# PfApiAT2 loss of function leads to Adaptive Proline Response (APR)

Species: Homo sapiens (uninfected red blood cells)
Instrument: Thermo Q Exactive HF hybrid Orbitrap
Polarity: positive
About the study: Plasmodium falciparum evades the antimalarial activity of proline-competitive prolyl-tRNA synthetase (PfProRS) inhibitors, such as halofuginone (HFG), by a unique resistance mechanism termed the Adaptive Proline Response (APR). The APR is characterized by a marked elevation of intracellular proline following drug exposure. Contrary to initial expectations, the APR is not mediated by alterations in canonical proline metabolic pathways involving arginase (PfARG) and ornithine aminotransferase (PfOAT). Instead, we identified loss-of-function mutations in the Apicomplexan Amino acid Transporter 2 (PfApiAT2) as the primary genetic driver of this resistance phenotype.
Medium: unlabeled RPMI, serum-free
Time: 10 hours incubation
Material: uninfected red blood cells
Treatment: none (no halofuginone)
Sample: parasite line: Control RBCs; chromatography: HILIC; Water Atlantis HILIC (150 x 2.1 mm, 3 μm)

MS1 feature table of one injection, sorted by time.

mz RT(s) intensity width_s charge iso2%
74.463 172 3.9e5 2 - -
468.389 172 2.2e5 20 - -
74.463 173 4.4e5 1 - -
102.128 173 2.3e5 3 - -
657.201 174 4.2e5 18 - -
616.155 176 9.3e5 13 - -
616.228 176 3.5e5 3 - -
74.352 177 1.4e6 7 - -
74.463 177 4.9e5 2 - -
72.460 177 3.9e5 6 - -
74.574 177 3.8e5 7 - -
667.183 178 1.9e6 18 1 -
684.141 178 2.2e5 12 - -
650.157 178 5.9e5 18 - -
74.463 178 5.2e5 2 - -
74.574 178 4.1e5 6 - -
72.460 178 4.0e5 3 - -
665.167 178 2.9e5 11 - -
617.157 179 2.8e5 10 - -
669.155 180 7.2e5 13 - -
690.106 181 3.4e5 2 - -
98.512 181 3.0e5 8 - -
74.352 181 1.3e6 5 - -
108.081 183 4.8e5 2 - -
670.149 183 2.6e5 14 - -
700.209 184 3.5e5 17 1 -
74.463 185 4.7e5 3 - -
668.146 185 1.1e6 21 - -
118.065 185 5.0e5 8 - -
74.574 186 3.7e5 5 - -
699.206 186 7.8e5 25 - -
633.173 186 7.8e5 21 1 -
616.227 186 4.5e5 6 1 -
616.216 186 3.7e5 5 - -
669.238 186 2.3e5 19 - -
74.096 186 1.6e6 2 - -
130.159 187 5.7e5 8 - -
632.169 187 1.7e6 23 - -
72.460 187 3.1e5 4 - -
685.172 187 6.5e5 13 1 35
676.130 187 3.5e5 8 - -
74.574 187 3.3e5 1 - -
701.150 187 2.2e5 7 - -
674.133 188 1.0e6 10 1 -
670.145 188 2.7e5 2 - -
631.161 188 3.4e5 13 - -
74.351 190 2.8e5 2 - -
648.145 190 2.5e5 7 - -
98.512 190 2.6e5 4 - -
217.056 190 2.8e6 11 1 -
651.143 190 1.6e6 31 - -
667.138 190 8.8e5 16 - -
666.130 190 6.3e5 12 - -
131.045 190 3.7e5 11 - -
184.985 191 3.2e5 4 - -
175.054 191 2.3e5 8 - -
157.024 192 2.8e5 9 - -
186.213 192 2.7e5 4 - -
118.065 192 4.9e5 3 - -
294.140 192 6.1e5 10 - -
220.117 193 2.0e6 10 1 -
118.065 193 5.6e5 10 - -
102.128 194 4.7e5 13 - -
98.512 196 3.2e5 2 - -
291.195 196 2.7e5 28 - -
168.065 196 5.8e5 16 - -
318.135 196 5.1e5 10 1 -
172.956 196 2.5e5 2 - -
355.062 196 2.0e6 14 - -
212.164 196 1.3e6 23 - -
345.226 196 4.1e5 19 - -
97.040 196 3.7e5 17 - -
246.097 196 2.5e5 10 - -
114.091 196 2.9e5 10 - -
214.085 197 3.9e5 2 - -
356.066 197 3.9e5 15 1 -
327.216 197 2.4e5 21 1 -
186.076 197 4.7e5 16 - -
151.005 198 3.1e5 8 - -
363.237 198 8.3e5 23 - -
186.213 198 3.7e5 9 - -
114.091 198 8.0e5 2 - -
348.126 198 6.0e5 17 - -
130.159 199 1.1e6 15 - -
250.987 200 1.5e6 63 - -
338.341 200 5.9e5 17 - -
152.070 201 9.8e5 9 1 -
98.512 201 2.7e5 3 - -
172.956 201 2.5e5 3 - -
102.128 202 6.4e5 6 - -
152.070 203 1.0e6 7 - -
108.081 204 1.2e6 21 - -
123.081 206 3.7e5 4 - -
185.115 206 2.5e5 2 - -
170.081 206 1.1e6 21 - -
188.066 206 8.0e5 22 - -
172.956 206 3.0e5 3 - -
115.095 206 1.5e6 3 - -
408.073 206 3.0e5 15 1 -
156.040 207 5.7e5 22 - -
115.095 207 1.6e6 1 - -
102.128 208 6.2e5 8 - -
98.512 208 2.6e5 8 - -
130.159 209 1.2e6 9 - -
114.087 209 2.2e5 5 - -
238.107 209 2.2e5 18 - -
685.173 210 4.6e5 12 - -
115.095 210 1.9e6 2 - -
152.070 210 7.9e5 5 - -
187.219 211 2.7e5 4 - -
115.095 212 2.1e6 4 - -
80.049 212 3.7e5 2 - -
130.159 213 1.4e6 2 - -
231.072 213 3.8e5 32 - -
266.104 213 2.9e5 14 - -
130.159 214 1.5e6 1 - -
114.087 215 2.2e5 8 - -
186.214 215 4.9e5 1 - -
115.095 216 1.9e6 2 - -
130.159 217 1.9e6 2 - -
81.053 217 3.5e5 2 - -
731.179 217 1.2e6 12 1 36
186.212 217 6.3e5 4 - -
118.065 217 5.8e5 19 - -
184.986 217 3.6e5 20 - -
576.410 217 3.2e5 7 1 -
680.181 217 2.4e5 10 - -
186.230 218 4.9e5 26 - -
254.102 218 2.9e5 20 - -
226.180 218 2.3e5 37 - -
104.107 218 2.2e5 30 - -
124.087 219 2.0e6 2 - -
102.128 219 7.2e5 15 - -
265.003 219 6.6e5 69 - -
81.053 219 5.9e5 1 - -
209.138 219 2.4e5 23 - -
678.175 219 2.0e6 14 1 -
186.228 219 4.3e5 3 - -
123.081 219 4.2e5 45 1 -
714.152 219 2.8e5 11 - -
130.159 221 1.8e6 4 - -
186.213 221 6.3e5 8 - -
159.051 221 4.5e5 22 - -
130.159 222 2.1e6 1 - -
324.145 222 3.5e5 20 - -
123.055 222 6.4e5 2 - -
118.065 223 5.3e5 2 - -
108.081 223 1.6e6 1 - -
116.046 224 2.2e5 20 - -
81.053 224 6.2e5 8 - -
186.214 225 7.0e5 8 - -
130.159 226 2.3e6 4 - -
108.081 226 1.7e6 4 - -
186.230 226 5.5e5 8 - -
100.076 226 2.8e5 22 - -
130.159 227 2.3e6 1 - -
123.055 227 2.8e6 5 - -
187.219 227 3.6e5 7 - -
214.085 228 4.2e5 5 - -
130.159 228 2.3e6 2 - -
170.081 229 2.0e6 14 1 -
108.081 229 1.7e6 1 - -
130.159 230 2.6e6 2 - -
102.128 231 6.4e5 10 - -
114.092 232 1.6e6 7 - -
130.159 233 2.8e6 2 - -
118.065 233 5.9e5 10 - -
80.049 235 1.6e6 4 - -
187.219 235 3.7e5 6 - -
664.196 235 2.3e6 10 1 -
699.164 235 2.8e5 10 - -
184.206 236 2.2e5 1 - -
717.199 236 9.1e5 10 1 -
186.213 236 8.9e5 14 - -
700.171 236 3.3e5 11 - -
102.128 237 6.7e5 4 - -
666.202 237 3.3e5 10 - -
348.107 237 6.1e5 19 - -
296.114 238 6.6e5 15 - -
719.197 238 3.6e5 10 - -
80.049 238 6.6e5 2 - -
348.126 238 3.0e5 18 - -
301.074 238 2.7e5 12 - -
654.129 239 3.9e5 10 - -
347.123 239 1.6e6 20 - -
187.219 239 4.9e5 5 - -
619.157 240 3.3e5 9 - -
291.195 240 2.8e5 14 - -
108.081 240 2.4e6 2 - -
245.095 240 5.2e5 17 - -
80.049 241 4.8e5 1 - -
145.049 241 2.2e5 9 - -
97.028 241 2.3e5 9 - -
83.576 241 2.5e5 19 - -
186.213 241 1.2e6 16 - -
380.263 241 2.7e5 11 - -
151.096 242 1.6e6 16 1 -
196.169 242 1.4e6 330 - -
338.049 242 1.3e6 1 - -
340.046 242 1.1e6 1 - -
446.053 242 9.2e5 2 - -
444.056 242 7.7e5 1 - -
618.154 242 7.6e5 10 - -
336.052 242 7.0e5 2 - -
448.050 242 5.1e5 7 - -
342.043 242 4.7e5 1 - -
261.090 242 4.7e5 10 - -
177.043 242 4.3e5 1 - -
179.040 242 4.2e5 1 - -
711.068 242 4.1e5 1 - -
713.065 242 3.9e5 2 - -
499.056 242 3.8e5 4 - -
345.226 242 3.7e5 11 - -
391.052 242 3.6e5 2 - -
285.046 242 3.6e5 1 - -
497.059 242 3.3e5 2 - -
393.049 242 2.9e5 3 - -
442.058 242 2.8e5 3 - -
173.078 242 2.7e5 11 - -
620.435 242 2.5e5 11 1 -
335.334 242 2.5e5 4 - -
86.095 242 2.4e5 5 - -
146.081 242 2.4e5 14 - -
287.043 242 2.3e5 2 - -
717.059 242 2.3e5 2 - -
89.060 243 3.3e5 16 - -
187.218 245 5.6e5 6 - -
186.214 245 1.1e6 3 - -
186.214 246 1.2e6 14 - -
121.040 246 7.1e5 11 - -
139.050 247 7.3e5 11 - -
166.097 247 2.7e5 50 - -
159.030 248 2.8e5 82 - -
104.107 248 3.3e5 3 - -
214.180 249 6.3e5 16 - -
186.213 252 1.3e6 6 - -
651.183 253 3.8e5 6 - -
697.208 254 2.3e5 5 1 -
650.180 254 8.7e5 6 - -
703.183 254 3.4e5 5 - -
214.081 256 2.3e5 4 - -
86.096 256 2.6e5 2 - -
186.213 256 1.5e6 8 - -
86.095 257 2.6e5 4 - -
713.064 258 3.2e5 5 - -
133.086 258 2.6e5 12 - -
299.100 258 3.2e5 10 - -
169.035 259 2.5e6 15 - -
186.214 259 1.6e6 8 - -
136.061 260 2.5e5 11 - -
334.277 260 2.3e5 9 - -
186.214 260 1.7e6 3 - -
196.126 260 3.9e5 12 - -
314.091 262 2.6e6 12 1 -
186.213 262 1.8e6 9 - -
187.218 262 6.6e5 11 - -
122.081 262 2.3e5 23 - -
130.061 262 8.8e5 2 - -
298.096 262 2.1e6 11 - -
217.104 262 4.1e5 13 - -
338.340 262 3.8e5 2 - -
296.098 262 3.5e5 9 - -
301.074 262 2.8e5 17 - -
86.095 263 2.8e5 4 - -
669.179 263 1.3e6 2 1 35
652.150 263 7.0e5 1 - -
697.209 263 3.8e5 3 1 -
173.067 264 1.7e6 11 - -
85.028 264 1.3e6 6 - -
302.070 264 9.8e5 22 - -
83.576 264 4.1e5 20 - -
187.218 264 6.8e5 3 - -
75.100 265 2.4e5 22 - -
130.061 265 9.5e5 6 - -
214.099 265 2.3e5 6 - -
98.512 266 4.3e5 5 - -
165.087 266 2.4e5 30 - -
113.035 266 3.7e5 11 - -
85.028 267 1.6e6 3 - -
107.070 267 3.2e5 54 - -
550.628 267 2.9e5 7 - -
83.576 268 5.0e5 4 - -
114.092 268 3.9e5 64 - -
214.081 268 2.7e5 6 - -
214.099 268 2.5e5 7 - -
85.028 269 1.8e6 3 - -
130.061 269 9.2e5 4 - -
186.237 270 3.0e5 13 - -
386.145 270 3.7e5 11 - -
334.277 270 2.4e5 10 - -
146.980 271 5.3e5 16 - -
109.028 271 2.7e5 2 - -
186.213 272 2.4e6 11 - -
520.507 273 2.5e5 5 - -
102.128 273 9.5e5 34 - -
110.020 273 4.4e5 2 - -
214.100 274 2.8e5 7 - -
186.238 274 4.6e5 6 - -
86.095 274 4.6e5 11 - -
139.050 274 1.4e6 8 - -
212.073 275 2.4e5 14 - -
186.213 276 2.7e6 4 - -
214.079 276 3.3e5 2 - -
170.154 278 3.2e5 10 - -
360.361 278 2.4e5 4 - -
118.065 278 9.9e5 54 - -
316.283 278 2.6e5 2 - -
348.325 278 2.6e5 10 - -
186.197 278 2.3e5 2 - -
216.095 278 2.2e5 10 - -
187.218 279 1.6e6 10 - -
83.576 279 1.2e6 10 - -
362.341 279 1.2e6 3 1 -
332.330 279 6.8e5 3 - -
270.315 279 6.3e5 4 - -
448.050 279 4.5e5 1 - -
186.191 279 3.6e5 2 - -
298.346 279 3.4e5 6 - -
186.244 279 3.4e5 4 - -
177.043 279 3.2e5 1 - -
83.827 279 3.1e5 13 - -
333.618 279 3.1e5 6 - -
285.046 279 2.8e5 7 - -
711.066 279 2.8e5 4 - -
194.153 279 2.8e5 3 - -
351.308 279 2.5e5 4 - -
274.273 279 2.4e5 3 - -
501.052 279 2.4e5 6 - -
409.408 279 9.4e5 8 - -
335.008 279 2.6e5 7 - -
171.185 279 2.8e5 9 - -
186.248 279 2.7e5 3 - -
334.348 281 3.4e5 9 - -
334.336 281 8.9e5 10 - -
304.299 281 3.4e5 3 - -
358.330 281 2.4e5 4 - -
402.105 282 3.1e5 15 - -
217.088 282 2.7e5 7 - -
80.948 282 4.2e5 59 - -
197.172 282 2.7e5 1 - -
446.053 282 6.9e5 1 - -
368.424 282 5.4e5 2 - -
336.052 282 4.7e5 2 - -
359.305 282 4.0e5 3 - -
184.206 282 3.8e5 4 - -
713.064 282 3.0e5 17 - -
410.411 282 2.9e5 7 - -
258.063 282 2.5e5 8 - -
266.121 282 2.3e5 2 - -
85.028 283 2.2e6 11 - -
348.288 283 1.6e6 10 - -
144.982 283 1.1e6 33 - -
350.304 283 7.9e5 8 - -
86.095 283 7.5e5 7 - -
150.055 283 6.6e5 6 - -
186.512 283 4.6e5 15 - -
286.273 283 3.6e5 3 - -
187.218 283 1.8e6 5 1 -
200.237 283 4.0e5 8 - -
272.294 283 2.2e5 3 - -
330.299 283 1.3e6 4 1 -
185.934 283 4.8e5 14 - -
142.159 283 2.9e5 5 - -
127.039 283 1.6e6 27 - -
349.292 283 3.4e5 5 - -
86.096 284 7.4e5 2 - -
141.000 284 1.7e6 206 - -
128.143 285 5.2e5 5 - -
186.240 285 4.4e5 2 - -
312.362 285 3.5e5 6 - -
497.059 285 2.7e5 4 - -
272.294 285 2.4e5 2 - -
244.263 285 8.9e5 6 - -
205.016 285 3.2e5 23 - -
178.159 285 2.3e5 10 - -
265.118 285 1.2e6 7 - -
230.247 285 4.6e5 6 - -
71.081 285 3.6e5 7 - -
262.180 285 3.1e5 3 - -
179.040 285 2.6e5 3 - -
499.056 285 2.6e5 8 - -
177.043 285 2.6e5 1 - -
214.252 285 2.5e5 4 - -
430.388 285 2.4e5 4 - -
102.128 286 2.3e6 6 - -
200.201 287 9.4e5 9 1 -
169.049 287 5.7e5 14 1 -
182.190 287 2.2e5 5 - -
228.268 287 1.0e6 9 1 -
146.980 287 5.5e5 17 - -
104.107 287 5.4e5 1 - -
98.512 287 4.5e5 1 - -
218.211 287 4.4e5 7 - -
172.956 287 3.6e5 1 - -
274.273 287 2.7e5 5 1 -
124.087 287 1.5e6 2 - -
150.055 288 1.7e6 3 - -
259.282 288 1.4e6 7 - -
214.100 289 2.6e5 9 - -
144.982 289 9.9e5 3 - -
